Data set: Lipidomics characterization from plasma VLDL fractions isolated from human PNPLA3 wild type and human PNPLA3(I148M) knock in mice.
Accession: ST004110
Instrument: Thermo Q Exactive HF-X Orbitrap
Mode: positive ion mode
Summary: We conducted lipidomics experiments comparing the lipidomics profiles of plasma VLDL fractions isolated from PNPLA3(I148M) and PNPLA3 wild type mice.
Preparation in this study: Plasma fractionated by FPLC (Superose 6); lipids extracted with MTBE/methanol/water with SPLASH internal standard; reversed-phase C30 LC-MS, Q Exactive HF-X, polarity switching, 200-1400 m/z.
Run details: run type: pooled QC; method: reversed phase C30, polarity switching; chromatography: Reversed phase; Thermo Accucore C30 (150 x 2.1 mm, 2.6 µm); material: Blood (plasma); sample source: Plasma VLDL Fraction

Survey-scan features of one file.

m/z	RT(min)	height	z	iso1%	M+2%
798.720	14.63	2.2e5	-	-	-
521.486	14.65	2.3e5	-	-	-
814.716	14.66	4.2e5	-	-	-
730.662	14.66	3.7e5	-	-	-
224.847	14.66	3.2e5	-	-	-
790.535	14.66	3.2e5	-	-	-
627.535	14.66	3.1e5	-	-	-
266.147	14.66	2.3e5	-	-	-
325.198	14.68	2.7e5	-	-	-
309.228	14.68	2.3e5	-	-	-
648.561	14.69	3.7e5	-	-	-
743.678	14.69	3.0e5	-	-	-
726.463	14.69	2.8e5	-	-	-
301.162	14.69	2.3e5	-	-	-
560.525	14.71	3.3e5	-	-	-
766.716	14.72	2.5e5	-	-	-
330.031	14.74	2.2e5	-	-	-
337.234	14.74	2.1e5	-	-	-
227.070	14.75	1.0e6	-	-	-
684.557	14.75	4.0e5	-	-	-
666.636	14.75	3.3e5	-	-	-
625.577	14.75	2.9e5	-	-	-
235.130	14.75	2.7e5	-	-	-
647.559	14.76	9.4e5	-	-	-
818.607	14.76	7.6e5	1	53	-
332.149	14.76	3.9e5	-	-	-
665.461	14.76	2.4e5	-	-	-
243.156	14.78	2.8e5	-	-	-
257.161	14.78	2.1e5	-	-	-
226.174	14.82	5.3e5	-	-	-
261.066	14.84	4.5e5	-	-	-
288.922	14.85	2.6e5	-	-	-
848.617	14.88	9.0e5	1	51	-
824.616	14.90	5.5e5	-	-	-
796.622	14.91	6.9e5	1	47	-
822.636	14.91	4.0e5	-	-	-
748.586	14.93	2.4e5	-	-	-
825.620	14.95	2.9e5	-	-	-
839.635	14.95	2.2e5	-	-	-
226.951	14.96	2.8e5	-	-	-
718.575	14.96	2.5e5	-	-	-
319.173	14.96	2.3e5	-	-	-
730.684	14.99	3.2e5	-	-	-
744.591	15.00	3.2e5	1	48	-
268.140	15.00	2.2e5	-	-	-
790.589	15.02	2.3e5	-	-	-
212.159	15.05	2.5e5	-	-	-
329.029	15.05	2.2e5	-	-	-
696.650	15.07	3.1e5	1	60	-
203.150	15.07	2.8e5	-	-	-
532.530	15.07	2.6e5	-	-	-
736.641	15.07	2.1e5	-	-	-
820.623	15.08	1.1e6	1	56	-
660.557	15.19	2.4e5	-	-	-
794.607	15.20	5.2e5	1	45	-
720.590	15.22	1.0e6	-	-	-
513.420	15.22	2.4e5	-	-	-
790.614	15.25	2.1e5	-	-	-
770.570	15.28	2.1e5	-	-	-
257.136	15.29	2.1e5	-	-	-
214.050	15.31	2.1e5	-	-	-
240.145	15.35	2.1e5	-	-	-
822.637	15.37	2.2e5	-	-	-
343.154	15.37	2.2e5	-	-	-
772.622	15.43	2.3e5	-	-	-
279.181	15.43	2.2e5	-	-	-
453.325	15.50	2.2e5	-	-	-
838.633	15.53	1.1e6	1	45	15
521.455	15.55	2.2e5	-	-	-
610.541	15.56	2.3e5	-	-	-
636.557	15.59	8.5e5	1	42	-
641.512	15.59	4.0e5	1	39	-
1011.907	15.64	7.0e5	1	69	42
241.202	15.64	2.4e5	-	-	-
601.472	15.64	2.2e5	-	-	-
432.281	15.64	2.2e5	-	-	-
506.513	15.66	4.7e5	-	-	-
1033.889	15.66	4.7e5	1	70	-
239.080	15.68	2.2e5	-	-	-
766.611	15.68	2.1e5	-	-	-
862.633	15.74	6.1e5	1	51	-
728.559	15.74	4.2e5	-	-	-
425.287	15.78	2.8e5	-	-	-
772.622	15.80	1.0e6	1	43	-
605.601	15.80	4.5e5	1	59	-
641.598	15.81	1.1e6	1	45	-
658.625	15.81	6.8e5	1	36	-
643.611	15.81	4.2e5	-	-	-
730.660	15.81	3.0e5	-	-	-
621.630	15.83	4.5e5	1	40	-
265.166	15.84	2.5e5	-	-	-
270.243	15.84	2.2e5	-	-	-
340.332	15.86	2.2e5	-	-	-
766.717	15.86	2.1e5	-	-	-
833.651	15.87	3.0e5	-	-	-
826.632	15.87	2.9e5	1	70	-
740.701	15.87	2.7e5	-	-	-
632.581	15.89	3.1e5	-	-	-
746.663	15.90	3.2e5	-	-	-
761.673	15.90	2.7e5	-	-	-
